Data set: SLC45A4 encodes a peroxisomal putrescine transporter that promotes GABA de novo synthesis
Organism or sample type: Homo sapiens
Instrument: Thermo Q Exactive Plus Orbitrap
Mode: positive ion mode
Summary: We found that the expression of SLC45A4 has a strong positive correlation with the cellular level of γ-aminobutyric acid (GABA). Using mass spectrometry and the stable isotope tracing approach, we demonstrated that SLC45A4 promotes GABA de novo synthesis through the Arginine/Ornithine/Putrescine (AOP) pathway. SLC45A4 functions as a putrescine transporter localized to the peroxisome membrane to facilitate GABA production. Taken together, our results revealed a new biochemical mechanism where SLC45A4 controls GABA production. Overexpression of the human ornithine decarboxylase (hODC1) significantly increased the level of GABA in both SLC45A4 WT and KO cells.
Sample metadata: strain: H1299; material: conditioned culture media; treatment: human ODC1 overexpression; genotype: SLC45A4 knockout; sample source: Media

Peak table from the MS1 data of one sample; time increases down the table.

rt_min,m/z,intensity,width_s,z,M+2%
13.46,310.222,4.3e4,16,-,-
13.46,366.140,5.1e4,122,-,-
13.46,200.201,4.4e4,4,-,-
13.46,212.128,4.4e4,7,-,-
13.47,230.917,4.5e4,8,-,-
13.49,344.207,4.7e4,27,-,-
13.50,222.149,4.8e4,138,-,-
13.50,326.197,4.2e4,5,-,-
13.51,120.066,6.1e4,106,-,-
13.51,244.227,4.7e4,144,-,-
13.54,153.077,4.7e4,125,-,-
13.55,564.360,4.8e4,38,-,-
13.56,256.264,4.8e4,65,-,-
13.56,262.907,4.7e4,17,-,-
13.56,302.269,4.5e4,36,-,-
13.56,167.049,4.3e4,13,-,-
13.59,154.123,4.9e4,140,-,-
13.60,204.123,4.4e4,45,-,-
13.62,228.123,4.9e4,71,-,-
13.62,178.073,4.5e4,32,-,-
13.62,202.994,4.3e4,10,-,-
13.62,327.201,4.2e4,12,-,-
13.62,406.280,1.4e5,71,-,-
13.62,259.115,5.6e4,136,-,-
13.62,197.968,4.5e4,20,-,-
13.63,139.062,8.9e4,574,-,-
13.63,278.212,5.3e4,146,-,-
13.63,262.165,4.3e4,20,-,-
13.64,205.143,4.6e4,113,-,-
13.64,328.212,4.4e4,41,-,-
13.64,266.174,4.4e4,33,-,-
13.64,113.054,4.4e4,23,-,-
13.64,227.212,4.4e4,76,-,-
13.65,184.118,5.0e4,76,-,-
13.65,302.197,4.7e4,85,-,-
13.65,243.065,4.7e4,76,-,-
13.65,446.260,4.5e4,2,-,-
13.65,395.239,4.4e4,9,-,-
13.66,153.103,4.7e4,10,-,-
13.66,87.067,4.7e4,13,-,-
13.67,437.793,4.4e4,6,-,-
13.68,310.222,4.2e4,5,-,-
13.71,280.175,4.2e4,13,-,-
13.71,213.160,5.1e4,156,-,-
13.72,134.118,4.2e4,14,-,-
13.74,309.218,4.4e4,18,-,-
13.75,160.062,6.1e4,376,-,-
13.75,174.149,5.9e4,162,-,-
13.75,184.097,4.5e4,23,-,-
13.78,247.227,5.9e4,375,-,-
13.80,246.170,4.2e4,2,-,-
13.82,414.270,4.4e4,5,-,-
13.83,185.165,4.4e4,26,-,-
13.87,151.087,4.7e4,143,-,-
13.87,153.103,4.6e4,54,-,-
13.88,371.252,4.8e4,6,-,-
13.89,200.201,4.3e4,25,-,-
13.96,241.148,4.3e4,21,-,-
14.00,115.095,4.7e4,56,-,-
14.01,338.108,5.0e4,93,-,-
14.01,150.076,4.7e4,61,-,-
14.03,139.087,4.3e4,29,-,-
14.03,371.252,5.2e4,8,-,-
14.03,197.128,4.3e4,118,-,-
14.04,181.134,5.2e4,139,-,-
14.04,230.917,4.7e4,49,-,-
14.04,87.067,4.5e4,14,-,-
14.05,309.218,5.1e4,12,-,-
14.05,433.284,4.4e4,20,-,-
14.06,253.045,5.2e4,138,-,-
14.06,131.082,4.4e4,26,-,-
14.09,169.002,4.7e4,13,-,-
14.12,191.092,4.4e4,11,-,-
14.15,344.207,4.3e4,16,-,-
14.21,309.218,4.3e4,37,-,-
14.25,371.252,5.3e4,7,-,-
14.26,210.097,5.1e4,121,-,-
14.33,415.780,4.4e4,6,-,-
14.34,433.284,4.4e4,47,-,-
14.34,87.067,4.3e4,15,-,-
14.36,157.170,4.3e4,39,-,-
14.38,115.123,4.2e4,89,-,-
14.40,429.275,4.3e4,5,-,-
14.46,119.086,5.8e4,153,-,-
14.53,335.182,5.8e4,105,-,-
14.54,198.186,4.8e4,74,-,-
14.55,115.095,4.5e4,23,-,-
14.57,178.123,1.9e5,149,-,-
14.60,371.252,4.6e4,27,-,-
14.60,503.330,5.1e4,39,-,-
14.64,240.884,5.6e4,110,-,-
14.65,184.889,9.3e4,117,-,-
14.67,157.084,4.3e4,4,-,-
14.67,724.469,4.6e4,33,-,-
14.69,503.330,5.0e4,8,-,-
14.69,241.050,4.4e4,38,-,-
14.72,584.357,4.8e4,10,-,-
14.73,143.118,7.1e4,398,-,-
14.78,473.302,4.3e4,6,-,-
14.81,414.270,5.1e4,46,-,-
14.81,296.101,4.4e4,53,-,-
14.81,163.907,4.3e4,5,-,-
14.82,185.165,4.4e4,43,-,-
14.82,157.050,4.3e4,38,-,-
14.82,298.150,4.3e4,8,-,-
14.88,97.065,4.4e4,72,-,-
14.89,503.330,4.3e4,13,-,-
14.94,200.968,6.7e4,148,-,-
14.95,210.930,4.3e4,23,-,-
14.97,215.125,4.9e4,69,-,-
15.00,197.968,5.1e4,93,-,-
15.03,446.260,4.2e4,5,-,-
15.05,371.252,4.8e4,23,-,-
15.05,230.917,4.7e4,44,-,-
15.07,191.092,4.4e4,19,-,-
15.08,584.357,4.3e4,14,-,-
15.12,650.396,4.4e4,8,-,-
15.13,503.330,4.4e4,5,-,-
15.14,178.134,4.8e4,106,-,-
15.24,212.128,4.3e4,29,-,-
15.27,178.881,4.6e4,55,-,-
15.34,197.090,7.7e4,136,-,-
15.34,650.396,4.9e4,21,-,-
15.40,503.330,5.3e4,14,-,-
15.41,584.357,4.7e4,15,-,-
15.41,437.793,4.6e4,12,-,-
15.41,459.806,4.4e4,10,-,-
15.42,168.946,4.8e4,18,-,-
15.43,395.239,4.6e4,23,-,-
15.43,282.866,4.3e4,7,-,-
15.44,540.330,5.3e4,15,-,-
15.46,518.317,7.9e4,125,-,-
15.47,495.315,4.5e4,17,-,-
15.50,302.244,4.4e4,14,-,-
15.51,104.993,1.7e5,143,-,-
15.52,724.469,5.4e4,52,-,-
15.53,460.276,8.2e4,57,-,-
15.54,186.996,8.2e4,27,-,-
15.54,241.148,4.6e4,23,-,-
15.54,191.092,4.4e4,31,-,-
15.55,220.044,4.3e4,2,-,-
15.55,429.275,6.2e4,30,-,-
15.56,448.276,4.3e4,9,-,-
15.56,342.177,5.1e4,26,-,-
15.57,253.128,1.6e5,148,-,-
15.57,134.118,5.8e4,116,-,-
15.57,407.262,5.6e4,24,-,-
15.57,474.291,9.2e4,35,-,-
15.57,420.280,6.1e4,104,-,-
15.57,341.252,4.9e4,5,-,-
15.57,415.780,4.8e4,12,-,-
15.57,89.116,4.5e4,83,-,-
15.58,358.208,1.8e5,57,-,-
15.58,430.265,8.7e4,160,-,-
15.58,280.954,8.2e4,37,-,-
15.58,262.982,7.8e4,24,-,-
15.58,298.150,7.5e4,139,-,-
15.58,284.134,4.9e4,13,-,-
15.58,205.033,4.5e4,29,-,-
15.58,584.357,4.2e4,5,-,-
15.58,217.118,4.2e4,2,-,-
15.59,140.002,1.2e5,24,-,-
15.59,386.239,9.0e4,165,-,-
15.59,368.255,5.6e4,25,-,-
15.59,329.007,5.5e4,18,-,-
15.59,144.928,8.8e4,99,-,-
15.59,342.212,8.4e4,162,-,-
15.59,503.330,5.7e4,11,-,-
15.60,119.086,6.0e4,6,-,-
15.60,150.113,5.3e4,160,-,-
15.61,222.005,1.2e5,25,-,-
15.61,146.165,9.1e4,14,-,-
15.61,139.012,7.4e4,18,-,-
15.61,261.131,5.7e4,27,-,-
15.61,239.978,5.2e4,19,-,-
15.62,247.004,1.6e5,20,-,-
15.62,219.110,1.5e5,25,-,-
15.62,402.234,1.1e5,47,-,-
15.62,446.260,5.8e4,39,-,-
15.62,203.223,5.3e4,6,-,-
15.62,191.103,4.8e4,13,-,-
15.62,206.028,1.2e5,24,-,-
15.62,259.115,5.7e4,85,-,-
15.62,157.084,4.6e4,14,-,-
15.63,184.046,1.6e5,18,-,-
15.63,166.052,1.1e5,19,-,-
15.63,177.038,7.0e4,33,-,-
15.63,176.997,6.8e4,25,-,-
15.63,473.302,6.1e4,28,-,-
15.63,222.055,5.5e4,27,-,-
15.63,433.284,4.8e4,30,-,-
15.63,202.994,5.8e4,101,-,-
15.64,200.023,1.5e5,20,-,-
15.64,222.113,7.0e4,155,-,-
15.64,257.933,4.8e4,15,-,-
15.64,182.032,4.4e4,11,-,-
15.65,225.072,1.8e5,19,-,-
15.65,241.050,1.0e5,21,-,-
15.65,183.062,8.2e4,23,-,-
15.65,206.078,8.1e4,33,-,-
